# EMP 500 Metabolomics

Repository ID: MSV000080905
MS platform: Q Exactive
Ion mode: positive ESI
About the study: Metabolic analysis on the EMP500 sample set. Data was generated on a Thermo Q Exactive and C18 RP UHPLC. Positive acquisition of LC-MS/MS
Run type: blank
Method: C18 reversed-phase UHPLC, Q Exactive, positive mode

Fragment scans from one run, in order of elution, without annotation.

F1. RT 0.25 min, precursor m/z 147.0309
++++ >50%: 124.0150 | ++ 4-15%: 142.0255 69.0338 122.0191 85.0285 103.0390 97.0076 147.0310 83.0493 | + <4%: 71.0494 111.0440 57.0339 84.0445 61.0289 87.0441 125.0187 78.9972 55.0548

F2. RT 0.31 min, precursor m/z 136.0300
++++ >50%: 122.0193 | +++ 15-50%: 113.0189 99.0033 | ++ 4-15%: 84.9598 97.0077 102.9705 | + <4%: 104.0087 91.0543 111.0231 73.0286 78.9972 95.0082 76.9282 120.9807 81.0699

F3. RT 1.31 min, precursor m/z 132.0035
++++ >50%: 72.9374 122.0193 113.9638 90.9478 | +++ 15-50%: 99.0032 90.9033 97.0083 125.9610 88.0043 | ++ 4-15%: 86.0965 108.9582 89.0022 107.9502 88.0234 71.9297 87.0042 74.9311 98.0073 89.9398 | + <4%: 79.0181 84.9596 72.0811 97.0286 56.9653 108.9138 117.9595 87.0443 89.0073 80.9931 115.9644 72.0446 126.9244 114.0272 78.9967 57.0341 73.9380

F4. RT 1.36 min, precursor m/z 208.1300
++++ >50%: 84.9598 | +++ 15-50%: 143.9969 149.0600 102.9703 208.1333 | ++ 4-15%: 184.9691 125.9867 120.9810 | + <4%: 162.0071 203.9390 58.0657 89.0596 199.9947 56.9654 130.9346 198.0216 73.9909

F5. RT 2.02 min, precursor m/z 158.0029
++++ >50%: 125.0026 | +++ 15-50%: 97.0077 106.9919 55.9349 128.9508 146.9613 135.9454 | ++ 4-15%: 153.9559 125.9610 74.9311 78.9972 90.9478 88.9685 107.9504 72.9372 | + <4%: 76.9281 73.9452 115.9641 114.9715 148.0186 111.9686 56.9652 70.9581 108.9582 158.0029 84.9599

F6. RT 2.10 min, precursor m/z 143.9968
++++ >50%: 84.9598 79.0180 | +++ 15-50%: 88.0232 122.0192 102.9702 | ++ 4-15%: 120.9808 56.9652 70.0129 120.0236 121.9660 85.0397 | + <4%: 97.0077 81.0145 97.0285 100.1120 143.9968 90.0197 59.0608 125.9864 116.9722 138.9917 91.0276 85.0285 80.0159

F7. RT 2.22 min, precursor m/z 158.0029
++++ >50%: 125.0025 | +++ 15-50%: 106.9919 97.0076 128.9508 55.9349 146.9612 | ++ 4-15%: 135.9454 153.9561 74.9311 125.9612 90.9477 78.9971 76.9280 72.9372 88.9684 | + <4%: 107.9505 114.9713 56.9653 111.9683 115.9641 108.9583 88.1121 97.9915 129.9789 117.9598

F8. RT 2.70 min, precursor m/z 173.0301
++++ >50%: 150.0142 122.0192 | +++ 15-50%: 149.9405 132.0036 131.9298 | ++ 4-15%: 90.9030 148.9770 99.0031 130.9665 125.9610 | + <4%: 107.9506 113.0229 97.0074 130.0604 100.1118 89.9402 104.0092

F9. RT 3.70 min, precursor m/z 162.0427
++++ >50%: 162.0428 139.9822 139.0265 121.0161 84.9598 | +++ 15-50%: 116.9661 | ++ 4-15%: 121.0752 100.8654 97.0285 148.8633 62.0162 84.9646

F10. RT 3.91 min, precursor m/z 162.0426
++++ >50%: 162.0426 139.0269 121.0163 | +++ 15-50%: 139.9823 84.9598 | ++ 4-15%: 116.9657 89.0596 74.0153 63.9045

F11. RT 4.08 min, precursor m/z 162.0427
++++ >50%: 162.0427 139.0264 121.0161 | +++ 15-50%: 139.9823 | ++ 4-15%: 116.9664 84.9596 122.0712 73.0283 50.9708

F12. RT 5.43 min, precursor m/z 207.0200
++++ >50%: 165.1136 115.9641 80.9480 | +++ 15-50%: 166.0976 148.0868 124.0870 133.9746 190.0967 83.0605 149.0711 | ++ 4-15%: 184.0014 107.0605 | + <4%: 84.0445 129.0546 161.1069 73.0651 84.9594 165.9920 69.0337 125.0711 52.0834 81.0424 101.8966

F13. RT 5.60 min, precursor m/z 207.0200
++++ >50%: 165.1136 80.9481 115.9640 | +++ 15-50%: 166.0979 148.0867 190.0970 124.0869 83.0605 133.9745 | ++ 4-15%: 184.0014 149.0708 | + <4%: 107.0607 73.0650 164.1186 156.9900 149.0593 125.0701 116.0529 165.0772 59.0608 160.8629 123.0920 81.0424 58.0656 74.8982 129.0537

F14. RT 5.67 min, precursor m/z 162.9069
++++ >50%: 139.0266 121.0161 | +++ 15-50%: 122.0711 | ++ 4-15%: 123.0790 121.0758 105.0334 145.0756 135.0914 122.0836 136.0864 140.0814 98.0003 | + <4%: 146.0707 94.0650 90.9764 73.0651 113.9633 77.9654 122.0006 109.0508 63.9812 73.0289

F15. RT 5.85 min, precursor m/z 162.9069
++++ >50%: 139.0267 121.0162 | +++ 15-50%: 122.0713 | ++ 4-15%: 123.0794 | + <4%: 90.9768 97.9999 122.0837 140.0813 121.0758 136.0859 121.9995 105.0333 59.0608 135.0912 122.0968 162.9064 80.0496 140.0305 105.0694 115.9953 63.9014 73.9126 66.0437

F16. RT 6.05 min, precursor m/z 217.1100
++++ >50%: 153.9362 | +++ 15-50%: 135.9267 176.0814 | ++ 4-15%: 176.9528 80.9480 177.8680 57.8970

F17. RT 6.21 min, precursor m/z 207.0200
++++ >50%: 165.1136 | +++ 15-50%: 115.9641 166.0975 148.0868 124.0869 83.0605 | ++ 4-15%: 133.9745 149.0708 73.0650 | + <4%: 84.0446 184.0014 190.0974 156.9903 165.9909 125.0708 144.9316 160.1228 162.8382 89.0601

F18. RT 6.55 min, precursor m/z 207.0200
++++ >50%: 165.1136 115.9641 | +++ 15-50%: 133.9747 124.0869 166.0976 83.0606 148.0868 | ++ 4-15%: 149.0713 73.0650 184.0014 165.9911 | + <4%: 116.9716 165.0771 156.9909 126.0660 84.0446 125.0711 190.0976 166.1182 145.8319 66.0341

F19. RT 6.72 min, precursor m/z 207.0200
++++ >50%: 165.1137 115.9642 | +++ 15-50%: 133.9747 124.0871 166.0979 83.0606 | ++ 4-15%: 149.0714 148.0873 184.0018 73.0651 165.9914 165.0774 | + <4%: 116.9721 156.9909 125.0712 84.0443 126.0663 138.9805 69.9993 112.9436

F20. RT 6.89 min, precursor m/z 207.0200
++++ >50%: 165.1137 115.9642 | +++ 15-50%: 133.9748 166.0978 124.0873 83.0606 | ++ 4-15%: 148.0869 149.0714 184.0016 73.0651 | + <4%: 165.0773 165.9911 156.9906 126.0661 59.0497 84.0443 181.2230 68.0036

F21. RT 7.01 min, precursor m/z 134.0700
++++ >50%: 90.0007 99.0060 134.0712 | +++ 15-50%: 91.0005 119.9572 100.0058 | ++ 4-15%: 89.0019 121.9565 101.0111 98.0073 | + <4%: 107.0604 110.0154 117.9600 93.0449 120.9646 118.9595 123.9647 64.9276 108.0114 102.0105

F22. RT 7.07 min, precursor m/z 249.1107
++++ >50%: 162.0427 | +++ 15-50%: 124.0869 207.1240 | ++ 4-15%: 166.0978 190.0975 125.0708 148.0872 | + <4%: 190.0587 208.1075 206.1300 59.0498 189.1025 162.0141 165.1005 155.1812 70.9599 147.9475 134.1551 64.9182 65.9620

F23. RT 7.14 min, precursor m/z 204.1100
++++ >50%: 162.0427 | +++ 15-50%: 204.1107 139.0269 | ++ 4-15%: 162.1024 121.0158 162.9068 | + <4%: 90.9768 163.0974 187.0976 121.0758 138.0548 163.0459 74.0587 50.8996

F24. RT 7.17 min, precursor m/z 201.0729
++++ >50%: 201.0734 128.1434 | ++ 4-15%: 114.9565 161.0944 98.0602 184.0863

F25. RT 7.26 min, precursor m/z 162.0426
++++ >50%: 162.0428 139.0268 121.0162 | ++ 4-15%: 90.9766 122.0837 122.0712 121.0760 140.0810 | + <4%: 98.0002 121.9997 145.0759 94.0657 146.0840 135.0926 61.0059 58.9877

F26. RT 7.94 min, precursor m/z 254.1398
++++ >50%: 254.1409 | +++ 15-50%: 87.0440 | ++ 4-15%: 185.8893 118.9716 170.7995 195.0805

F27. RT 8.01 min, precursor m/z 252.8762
++++ >50%: 184.8887 | ++ 4-15%: 194.0540 170.0300 64.9777 160.0816

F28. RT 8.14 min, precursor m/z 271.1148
++++ >50%: 271.1151 | ++ 4-15%: 135.0030 230.1407 162.9978 148.0874 225.1094 | + <4%: 64.9778 231.1235 124.0873 110.1182 120.9047 50.9207

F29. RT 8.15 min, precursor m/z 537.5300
++++ >50%: 282.2784 | +++ 15-50%: 281.2946 299.3048 | ++ 4-15%: 80.9481 283.2829 | + <4%: 216.9225 519.5327 415.7455 329.8123 219.0487 229.9392

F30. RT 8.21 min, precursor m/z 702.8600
++++ >50%: 226.9517 158.9642 | +++ 15-50%: 90.9767 362.9267 | ++ 4-15%: 294.9380 | + <4%: 430.9143 227.9548

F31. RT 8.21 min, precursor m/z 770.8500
++++ >50%: 226.9516 | +++ 15-50%: 158.9641 90.9766 362.9266 | ++ 4-15%: 430.9146 | + <4%: 294.9377 227.9555

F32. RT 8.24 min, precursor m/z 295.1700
++++ >50%: 295.1660 | +++ 15-50%: 231.8993 148.0871 254.1401 253.8813 107.0604 271.8466 | ++ 4-15%: 208.8840 172.0867 213.8888 80.9482 272.8545 249.8859 203.8815 213.1138 90.9765 232.8708 267.8963 235.8711 116.9720 254.8448 249.9101 113.9636 209.8911 84.9597 197.8906 | + <4%: 117.9592 231.8769 290.8764 206.8903 226.8949 248.8520 244.8599 118.9677 237.1133 222.8879

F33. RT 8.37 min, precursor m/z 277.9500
++++ >50%: 84.9598 236.9196 | +++ 15-50%: 254.9319 255.8764 237.9089 213.9230 212.9465 210.8984 230.9574 228.9095 | ++ 4-15%: 180.9314 232.9274 232.8787 102.9703 218.9111 208.9265 273.8856 272.9045 222.9206 226.9377 230.8820 88.9527 253.8826 250.8886 141.1652 115.9642 190.9153 216.9153 235.9371 242.9195 198.9041 80.9479

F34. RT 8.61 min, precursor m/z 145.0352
++++ >50%: 84.9598 | +++ 15-50%: 122.0192 121.9662 102.9703 | ++ 4-15%: 120.9808 62.9295 | + <4%: 56.9653 118.9674 99.0441 103.9556 97.0076 85.9632 116.9722 85.0285 138.9915 104.0087 86.9557 119.9753 71.0494

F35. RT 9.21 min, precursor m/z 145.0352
++++ >50%: 84.9598 | +++ 15-50%: 122.0193 102.9703 | ++ 4-15%: 120.9809 121.9662 99.0441 | + <4%: 97.0077 56.9652 85.9632 118.9675 85.0286 127.0386 71.0493 104.0084 62.9296 135.0080 103.9556 86.9557 138.9913 116.9720 125.9863 69.0339

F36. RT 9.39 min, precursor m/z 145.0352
++++ >50%: 84.9598 122.0192 | +++ 15-50%: 102.9703 | ++ 4-15%: 120.9809 121.9662 56.9652 | + <4%: 97.0076 99.0442 85.9630 118.9675 85.0285 71.0495 86.9558 127.0393 69.0337 125.9862 104.0087 116.9722
